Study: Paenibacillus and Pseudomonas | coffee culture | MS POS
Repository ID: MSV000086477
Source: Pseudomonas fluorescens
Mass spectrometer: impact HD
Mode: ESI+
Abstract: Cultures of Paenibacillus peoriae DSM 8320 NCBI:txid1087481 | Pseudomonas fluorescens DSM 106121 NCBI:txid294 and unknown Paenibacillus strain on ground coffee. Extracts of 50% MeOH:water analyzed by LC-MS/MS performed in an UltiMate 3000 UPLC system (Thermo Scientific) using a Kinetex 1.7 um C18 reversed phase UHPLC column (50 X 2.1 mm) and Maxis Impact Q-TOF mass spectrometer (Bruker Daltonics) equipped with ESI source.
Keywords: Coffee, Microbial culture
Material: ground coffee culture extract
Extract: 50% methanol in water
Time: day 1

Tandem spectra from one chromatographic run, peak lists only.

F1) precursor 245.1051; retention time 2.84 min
intense, 40-100%: 108.000; 120.039; 132.042; 146.024; 154.038; 159.057; 188.041; 229.049; 243.090
moderate, 10-40%: 130.026; 136.038; 142.029; 160.043; 170.027; 200.078; 202.058; 230.055; 245.106

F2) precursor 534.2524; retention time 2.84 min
intense, 40-100%: 136.038; 532.205
moderate, 10-40%: 86.048; 110.027; 120.040; 129.027; 163.006; 177.023; 190.057; 195.058; 220.119; 240.075; 274.086; 295.148; 333.212; 358.148; 531.213; 532.315

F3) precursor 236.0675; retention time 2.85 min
intense, 40-100%: 120.003; 148.003; 162.057; 190.058
moderate, 10-40%: 122.018; 133.014; 134.021; 144.044; 146.022; 147.032; 148.039; 149.012; 160.038; 172.043; 176.039
faint, 0-10%: 174.060; 188.041; 234.086

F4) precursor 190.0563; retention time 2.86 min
intense, 40-100%: 146.024; 147.031; 164.037; 190.057
moderate, 10-40%: 91.007; 95.003; 108.001; 109.007; 118.023; 133.012; 134.019; 136.038; 144.044; 148.039; 160.043; 162.057; 188.042; 188.077

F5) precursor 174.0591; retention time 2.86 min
intense, 40-100%: 130.026; 174.059
moderate, 10-40%: 93.011; 95.002; 103.009; 117.015; 120.041; 131.032; 132.042; 133.013; 134.022; 146.060; 148.039
faint, 0-10%: 144.044; 146.023; 147.032; 158.025; 172.047

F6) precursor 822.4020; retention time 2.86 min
intense, 40-100%: 155.058; 368.144; 481.236; 822.410
moderate, 10-40%: 110.028; 156.042; 159.057; 240.075; 324.129; 341.158; 342.143; 369.143; 453.240; 482.232; 667.322; 804.384; 820.300; 820.402

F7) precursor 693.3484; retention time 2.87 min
intense, 40-100%: 110.028; 155.058; 156.042; 159.057; 693.351
moderate, 10-40%: 86.048; 160.060; 163.005; 240.074; 296.134; 324.131; 325.172; 341.159; 342.143; 353.168; 539.259; 648.326; 676.324

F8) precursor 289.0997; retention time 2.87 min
intense, 40-100%: 229.073; 230.081; 287.123; 289.101
moderate, 10-40%: 80.983; 108.001; 122.020; 176.039; 188.040; 202.058; 216.074; 226.059; 228.076; 242.092; 243.086; 244.072; 270.091; 287.089

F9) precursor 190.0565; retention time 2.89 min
intense, 40-100%: 146.024; 190.057
moderate, 10-40%: 108.000; 109.009; 118.024; 133.014; 134.020; 144.044; 147.031; 148.038; 159.032; 160.043; 162.057; 164.038; 170.026; 172.044; 188.040; 188.076

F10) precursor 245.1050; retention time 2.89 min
intense, 40-100%: 120.040; 154.038
moderate, 10-40%: 70.012; 98.014; 108.002; 122.019; 146.023; 153.032; 160.042; 172.081; 188.040; 200.079; 202.057; 217.106; 229.047; 245.107
faint, 0-10%: 186.058; 243.094

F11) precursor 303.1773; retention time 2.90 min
intense, 40-100%: 105.026; 119.044; 131.046; 211.121; 285.165
moderate, 10-40%: 98.930; 143.049; 145.065; 155.051; 157.066; 158.962; 159.083; 169.068; 183.087; 185.102; 197.104; 229.096; 239.156

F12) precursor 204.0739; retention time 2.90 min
intense, 40-100%: 160.041; 204.074
moderate, 10-40%: 117.016; 118.024; 122.019; 130.025; 134.020; 136.037; 146.025; 147.008; 159.034; 161.048; 163.029; 176.038; 177.024; 178.056; 188.041; 202.057

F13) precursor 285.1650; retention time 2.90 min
intense, 40-100%: 105.025; 131.046; 145.065; 169.068; 183.087; 239.156; 283.126
moderate, 10-40%: 91.007; 119.044; 143.048; 157.066; 195.061; 197.103; 211.121; 229.097; 268.100; 283.090; 285.163

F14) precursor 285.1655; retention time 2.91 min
intense, 40-100%: 145.065; 183.087; 268.100; 283.124
moderate, 10-40%: 105.026; 119.045; 150.056; 155.049; 157.066; 169.068; 195.062; 197.104; 211.122; 239.159; 240.078; 267.092; 283.092; 285.163

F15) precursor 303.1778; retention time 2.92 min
intense, 40-100%: 98.931; 105.025; 119.044; 129.029; 131.046; 145.064; 146.061; 155.050; 157.065; 169.069; 183.086; 211.122; 239.155; 285.165; 301.108; 301.136
moderate, 10-40%: 158.080; 158.961

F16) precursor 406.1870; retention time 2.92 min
intense, 40-100%: 136.037
moderate, 10-40%: 86.048; 120.039; 132.063; 247.084; 404.159
faint, 0-10%: 80.983; 83.995; 119.006; 137.042; 149.033; 152.071; 153.029; 163.004; 195.056; 202.059; 248.088; 263.156

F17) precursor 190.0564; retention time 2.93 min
intense, 40-100%: 133.014; 146.023; 147.031; 190.057
moderate, 10-40%: 108.000; 118.024; 130.026; 142.026; 144.044; 148.039; 159.034; 160.041; 161.046; 162.057; 170.027; 172.043; 188.042; 188.075

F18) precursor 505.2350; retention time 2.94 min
intense, 40-100%: 505.236
moderate, 10-40%: 120.040; 137.021; 147.008; 150.056; 151.040; 163.005; 195.058; 293.133; 329.159; 347.173; 502.188; 503.189; 503.227
faint, 0-10%: 86.047; 110.027; 214.081; 326.197

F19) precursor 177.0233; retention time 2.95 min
intense, 40-100%: 120.039; 133.014; 134.020; 146.024; 148.039
moderate, 10-40%: 88.990; 105.024; 108.000; 117.015; 132.006; 132.041; 137.022; 146.051; 147.031; 150.020; 150.053; 160.042; 175.060

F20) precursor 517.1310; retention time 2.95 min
intense, 40-100%: 163.005
faint, 0-10%: 86.048; 110.028; 135.005; 140.106; 144.992; 164.008; 177.025; 195.059; 233.140; 326.121; 337.079; 407.225; 514.200; 514.237; 515.213

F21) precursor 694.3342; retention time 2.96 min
intense, 40-100%: 110.028; 155.057; 156.043; 159.058; 163.006; 694.335
moderate, 10-40%: 86.047; 160.060; 195.058; 240.075; 324.127; 341.160; 342.146; 565.286; 677.317; 691.261; 691.345; 692.244

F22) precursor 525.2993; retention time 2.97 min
intense, 40-100%: 110.028; 227.089
moderate, 10-40%: 86.048; 158.083; 163.006; 195.058; 209.077; 334.090; 522.180; 523.203; 525.299
faint, 0-10%: 111.031; 120.040; 177.024; 228.091; 340.182; 366.125; 436.247

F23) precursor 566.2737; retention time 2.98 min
intense, 40-100%: 110.028; 156.042; 159.057
moderate, 10-40%: 155.058; 520.264; 566.274
faint, 0-10%: 111.030; 130.026; 157.045; 160.060; 187.057; 197.099; 296.134; 324.130; 325.115; 342.143; 548.261; 564.229

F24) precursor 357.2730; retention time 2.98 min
intense, 40-100%: 86.048; 199.152
moderate, 10-40%: 98.051; 120.039; 227.151; 355.156
faint, 0-10%: 80.983; 95.999; 108.001; 131.078; 136.037; 146.023; 163.005; 179.086; 200.153; 296.109; 340.105; 340.138

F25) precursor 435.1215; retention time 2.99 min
intense, 40-100%: 80.984; 163.006; 183.119; 229.130; 243.042; 433.169
moderate, 10-40%: 110.029; 120.039; 147.008; 169.033; 195.058; 197.030; 204.074; 211.117; 215.046; 244.045; 261.104; 432.173

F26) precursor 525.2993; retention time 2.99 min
intense, 40-100%: 86.048; 110.028; 163.006; 227.090; 334.093; 522.172; 523.206
moderate, 10-40%: 120.040; 147.008; 175.005; 177.022; 195.058; 214.081; 329.158; 350.091; 366.123; 522.288; 523.299

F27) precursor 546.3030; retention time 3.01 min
intense, 40-100%: 195.059; 546.304
moderate, 10-40%: 366.231; 384.241; 544.220
faint, 0-10%: 84.032; 110.027; 147.008; 163.006; 177.024; 196.062; 313.166; 363.194; 367.233; 385.243; 543.222; 543.268; 544.268

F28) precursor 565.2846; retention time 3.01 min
intense, 40-100%: 110.028; 156.042; 159.057
moderate, 10-40%: 155.058; 160.062; 197.101; 342.142; 520.265; 562.220; 563.240; 565.285
faint, 0-10%: 163.006; 177.024; 187.056; 195.058; 324.129; 325.112; 548.262

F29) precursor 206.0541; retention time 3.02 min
intense, 40-100%: 178.055
moderate, 10-40%: 115.012; 117.028; 122.019; 144.020; 145.028; 160.041; 162.035; 163.041; 206.055
faint, 0-10%: 116.019; 134.021; 138.017; 141.033; 146.027; 161.049; 163.091; 190.034

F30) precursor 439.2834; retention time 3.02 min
intense, 40-100%: 183.118; 211.117; 229.130; 437.168
moderate, 10-40%: 70.013; 80.983; 86.048; 110.024; 116.029; 120.039; 136.037; 137.021; 177.024; 188.041; 195.059; 212.120; 326.192; 436.183

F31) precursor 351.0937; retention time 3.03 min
intense, 40-100%: 144.992; 177.023
moderate, 10-40%: 116.992; 149.023; 349.146
faint, 0-10%: 120.039; 145.995; 163.006; 175.053; 176.040; 178.029; 190.056; 258.055; 273.081; 278.095; 306.099; 336.103; 349.110

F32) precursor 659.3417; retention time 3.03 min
intense, 40-100%: 344.169
moderate, 10-40%: 120.039; 141.064; 163.006; 169.064; 199.080; 227.078; 316.149; 345.172; 491.245; 656.241; 657.268; 657.318; 659.340
faint, 0-10%: 229.094; 245.104; 298.135; 657.363

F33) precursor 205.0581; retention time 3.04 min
intense, 40-100%: 117.027; 145.028; 178.055; 205.059
moderate, 10-40%: 91.006; 115.012; 116.020; 136.038; 141.032; 144.020; 146.026; 160.041; 161.028; 161.047; 162.033; 163.041; 187.049; 190.033

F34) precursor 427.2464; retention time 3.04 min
intense, 40-100%: 86.048; 197.100
moderate, 10-40%: 183.119; 195.058; 203.111; 225.096; 328.210; 424.169; 425.171; 425.196
faint, 0-10%: 110.019; 120.039; 163.005; 177.024; 198.103; 408.131; 424.130; 425.133

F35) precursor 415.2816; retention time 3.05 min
intense, 40-100%: 86.048; 143.081; 157.099; 163.005; 171.081; 195.059; 413.168; 413.198
moderate, 10-40%: 72.028; 98.051; 136.037; 137.021; 188.040; 195.040; 230.057; 245.164; 396.136; 398.146

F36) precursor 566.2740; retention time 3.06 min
intense, 40-100%: 110.028; 155.058; 156.042; 159.057; 566.271
moderate, 10-40%: 160.062; 163.006; 181.140; 197.099; 324.129; 325.116; 342.141; 520.262; 563.240; 564.202; 564.235; 564.340
faint, 0-10%: 195.058

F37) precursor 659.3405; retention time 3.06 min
intense, 40-100%: 163.005; 169.064; 344.168; 656.250; 656.290; 657.279; 657.314
moderate, 10-40%: 110.028; 120.039; 156.042; 164.009; 177.021; 195.058; 199.079; 227.080; 245.089; 253.108; 345.170

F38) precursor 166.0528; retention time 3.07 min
intense, 40-100%: 133.014; 148.040
moderate, 10-40%: 109.009; 124.035; 149.044; 166.052
faint, 0-10%: 81.006; 91.008; 104.006; 105.013; 107.016; 108.002; 122.019; 123.003; 134.021; 140.034; 151.027; 164.038

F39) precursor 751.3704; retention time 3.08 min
intense, 40-100%: 261.102; 263.117; 326.155; 489.232; 751.369
moderate, 10-40%: 136.036; 163.004; 166.053; 197.102; 209.063; 233.104; 360.178; 461.236; 490.233; 748.274; 748.366; 749.287; 749.366

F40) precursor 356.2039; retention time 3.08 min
intense, 40-100%: 86.048; 197.101; 354.122; 354.155
moderate, 10-40%: 83.996; 122.057; 136.037; 137.019; 164.039; 186.061; 188.041; 202.059; 216.074; 285.141; 312.111; 331.150; 336.107; 338.131

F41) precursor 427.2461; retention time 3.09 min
intense, 40-100%: 86.048; 195.059; 197.100; 425.169
moderate, 10-40%: 83.995; 120.042; 136.037; 157.100; 185.098; 188.042; 192.072; 216.096; 229.073; 235.119; 267.130; 281.129; 313.141; 424.167

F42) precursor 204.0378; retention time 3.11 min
intense, 40-100%: 133.013; 148.039; 158.026; 176.040; 204.038
moderate, 10-40%: 118.023; 130.025; 132.043; 134.021; 146.025; 147.031; 158.061; 159.030; 160.041; 163.033; 175.031; 178.055; 202.058

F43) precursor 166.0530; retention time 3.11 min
intense, 40-100%: 148.039
moderate, 10-40%: 109.010; 122.020; 133.013; 166.053
faint, 0-10%: 79.004; 79.999; 105.012; 110.017; 120.037; 123.026; 124.041; 134.015; 136.038; 137.035; 138.018; 149.042; 151.027

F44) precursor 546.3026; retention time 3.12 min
intense, 40-100%: 546.303
moderate, 10-40%: 163.004; 195.059; 313.164; 366.231; 367.232; 384.242; 544.228
faint, 0-10%: 86.047; 110.028; 120.037; 136.037; 147.009; 177.023; 223.086; 385.247; 543.228; 543.267

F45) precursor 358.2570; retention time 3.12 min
intense, 40-100%: 86.048; 199.152
moderate, 10-40%: 245.163; 356.135
faint, 0-10%: 80.984; 83.995; 87.050; 132.062; 147.007; 150.054; 164.036; 176.043; 197.099; 200.154; 226.071; 227.149; 314.129; 356.170

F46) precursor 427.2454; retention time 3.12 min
intense, 40-100%: 86.047; 154.088; 195.060; 197.100; 233.141; 425.165; 425.197
moderate, 10-40%: 120.039; 136.035; 137.021; 150.018; 157.099; 163.006; 176.039; 188.043; 267.131; 312.106; 424.172

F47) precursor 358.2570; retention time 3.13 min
intense, 40-100%: 86.048
moderate, 10-40%: 199.153; 245.163; 356.137; 356.171
faint, 0-10%: 80.984; 87.052; 120.039; 132.064; 137.023; 147.007; 172.050; 176.040; 190.057; 197.101; 270.092; 312.109; 338.118

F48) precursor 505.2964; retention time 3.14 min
intense, 40-100%: 152.072; 505.298
moderate, 10-40%: 180.071; 209.101; 406.224
faint, 0-10%: 70.012; 95.999; 141.028; 153.075; 155.047; 181.074; 183.118; 189.025; 211.118; 328.207; 360.215; 502.189; 503.221

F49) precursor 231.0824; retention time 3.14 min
intense, 40-100%: 215.055; 216.058; 231.080
moderate, 10-40%: 121.035; 148.040; 152.026; 160.042; 161.024; 173.051; 174.036; 186.062; 188.050; 189.059; 190.035; 199.059; 201.028; 213.066; 229.071

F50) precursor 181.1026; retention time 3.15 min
intense, 40-100%: 138.041; 139.048
moderate, 10-40%: 95.013; 98.929; 109.033; 111.048; 121.034; 123.026; 133.036; 137.036; 139.001; 141.020; 181.105
faint, 0-10%: 82.998; 94.018; 105.024; 120.988; 134.060

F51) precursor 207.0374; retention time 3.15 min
intense, 40-100%: 207.037
moderate, 10-40%: 105.025; 115.011; 117.027; 132.041; 133.027; 134.021; 145.030; 147.030; 148.038; 160.040; 162.054; 163.035; 164.037; 178.056; 190.056; 192.012; 205.060

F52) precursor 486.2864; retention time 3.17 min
intense, 40-100%: 86.048; 242.127; 243.110; 484.193
moderate, 10-40%: 80.984; 101.026; 110.027; 120.039; 131.080; 132.064; 163.006; 180.071; 195.057; 197.100; 227.114; 260.139; 326.136; 483.213

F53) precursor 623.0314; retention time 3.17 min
intense, 40-100%: 540.003; 623.032
moderate, 10-40%: 163.005; 393.959; 413.969; 415.963; 455.980; 475.987; 477.983; 541.007; 558.014; 620.229; 621.243; 621.287
faint, 0-10%: 86.047; 331.940; 351.946; 621.354

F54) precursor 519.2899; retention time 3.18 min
intense, 40-100%: 120.039
moderate, 10-40%: 86.048; 110.027; 152.072; 163.005; 165.069; 180.070; 195.057; 233.141; 261.101; 276.115; 516.198; 517.198; 517.225
faint, 0-10%: 151.039; 227.088; 326.093; 410.225

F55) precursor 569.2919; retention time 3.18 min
intense, 40-100%: 569.293
moderate, 10-40%: 86.047; 120.040; 152.072; 156.042; 163.005; 180.070; 195.057; 216.097; 259.085; 456.203; 566.195; 566.258; 567.220
faint, 0-10%: 110.027; 136.037; 183.120; 202.068

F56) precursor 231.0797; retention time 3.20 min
intense, 40-100%: 215.057; 216.053; 231.079
moderate, 10-40%: 118.023; 121.034; 129.031; 160.041; 167.052; 173.028; 173.049; 175.043; 186.062; 188.052; 198.038; 201.028; 214.058; 229.028; 229.073

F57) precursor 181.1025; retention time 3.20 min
intense, 40-100%: 137.033; 152.059
moderate, 10-40%: 123.014; 138.040; 139.048; 151.052; 181.103
faint, 0-10%: 72.029; 93.021; 97.029; 98.929; 109.031; 123.048; 124.021; 134.016; 135.051; 153.065; 166.078

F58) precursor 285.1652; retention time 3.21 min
intense, 40-100%: 145.065; 155.049; 157.066; 174.060; 176.041; 183.086; 200.079; 202.057; 212.046; 226.059; 227.070; 239.157; 240.080; 256.074; 268.075; 268.101; 283.092; 283.125

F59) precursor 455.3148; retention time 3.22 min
intense, 40-100%: 183.118; 195.058; 453.194
moderate, 10-40%: 80.983; 86.048; 110.027; 116.028; 120.038; 136.035; 138.027; 140.106; 163.005; 197.100; 211.116; 225.099; 342.225; 452.160; 452.209

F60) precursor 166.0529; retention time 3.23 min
intense, 40-100%: 133.013
moderate, 10-40%: 148.040; 166.053
faint, 0-10%: 95.998; 103.008; 104.006; 105.014; 107.999; 109.008; 115.010; 120.039; 123.025; 124.985; 134.018; 146.024; 147.033; 149.043; 164.038

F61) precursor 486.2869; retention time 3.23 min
intense, 40-100%: 86.048; 195.059; 197.099; 214.081; 227.113; 242.126; 243.111; 483.198; 484.188
moderate, 10-40%: 83.996; 101.025; 120.039; 132.064; 136.036; 137.021; 152.070; 244.112; 285.167

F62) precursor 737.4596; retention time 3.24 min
intense, 40-100%: 98.050; 211.154; 239.151; 737.460
moderate, 10-40%: 181.139; 237.136; 245.092; 338.230; 395.255; 578.365; 606.359; 607.364; 734.280; 734.335; 735.294; 735.349
faint, 0-10%: 177.023; 212.155

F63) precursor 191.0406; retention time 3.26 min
intense, 40-100%: 138.027
moderate, 10-40%: 91.007; 103.009; 110.029; 119.008; 123.001; 132.019; 132.989; 136.037; 146.025; 147.009; 147.030; 148.040; 150.079; 163.041; 164.036; 173.077; 175.030

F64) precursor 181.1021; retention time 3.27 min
intense, 40-100%: 111.012; 125.031; 151.052; 152.059
moderate, 10-40%: 91.006; 97.031; 98.928; 109.031; 110.004; 120.038; 121.033; 123.015; 124.019; 136.072; 137.034; 138.040; 139.049; 181.102

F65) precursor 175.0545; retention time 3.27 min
intense, 40-100%: 130.027; 132.029; 145.039; 147.055; 175.055
moderate, 10-40%: 105.013; 117.015; 118.024; 120.039; 131.021; 133.013; 133.035; 134.021; 146.024; 146.046; 147.032; 148.040; 160.041

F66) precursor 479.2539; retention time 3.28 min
intense, 40-100%: 110.027; 476.169; 477.185
moderate, 10-40%: 101.025; 120.039; 136.037; 140.107; 156.041; 190.055; 192.073; 195.059; 197.099; 225.133; 227.088; 244.072; 285.151; 476.263; 477.230

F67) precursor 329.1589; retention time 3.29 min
intense, 40-100%: 329.160
moderate, 10-40%: 122.017; 123.003; 137.024; 147.008; 157.065; 161.025; 163.006; 190.058; 213.063; 237.103; 242.058; 268.073; 293.134; 310.092; 312.104; 327.121; 327.154

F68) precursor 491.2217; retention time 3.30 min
intense, 40-100%: 147.007; 293.136; 311.148; 329.160
moderate, 10-40%: 213.064; 294.139; 312.151; 330.163; 331.174; 491.222
faint, 0-10%: 120.039; 148.010; 195.059; 199.046; 211.049; 261.139; 489.165; 489.201

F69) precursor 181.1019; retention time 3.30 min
intense, 40-100%: 111.012; 137.033
moderate, 10-40%: 121.036; 123.016; 125.030; 133.038; 135.054; 138.040; 151.051; 152.059; 181.102
faint, 0-10%: 83.012; 98.931; 109.032; 110.007; 123.053; 139.050; 162.057

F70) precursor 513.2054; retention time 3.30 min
intense, 40-100%: 513.204
moderate, 10-40%: 120.040; 163.006; 195.059; 510.212; 511.210
faint, 0-10%: 80.984; 86.046; 95.998; 110.028; 136.038; 137.022; 166.054; 177.023; 187.068; 294.129; 368.137; 493.184

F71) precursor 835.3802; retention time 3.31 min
intense, 40-100%: 833.412; 835.379
moderate, 10-40%: 163.006; 177.024; 184.076; 195.059; 221.076; 249.072; 394.196; 460.184; 513.207; 571.285; 789.373; 832.312; 832.391; 833.347
faint, 0-10%: 98.048; 642.305

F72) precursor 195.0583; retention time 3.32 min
intense, 40-100%: 138.028
moderate, 10-40%: 110.028; 123.002; 195.059
faint, 0-10%: 83.011; 108.996; 139.031

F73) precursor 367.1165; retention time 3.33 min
intense, 40-100%: 163.005
moderate, 10-40%: 135.006; 144.992; 164.010; 188.041
faint, 0-10%: 116.991; 136.009; 146.023; 159.057; 189.044

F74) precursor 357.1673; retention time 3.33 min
intense, 40-100%: 86.048; 95.997; 120.039; 146.024; 355.157; 357.170
moderate, 10-40%: 108.001; 134.021; 137.022; 147.030; 162.058; 166.055; 188.042; 197.099; 220.072; 228.076; 232.068; 355.191
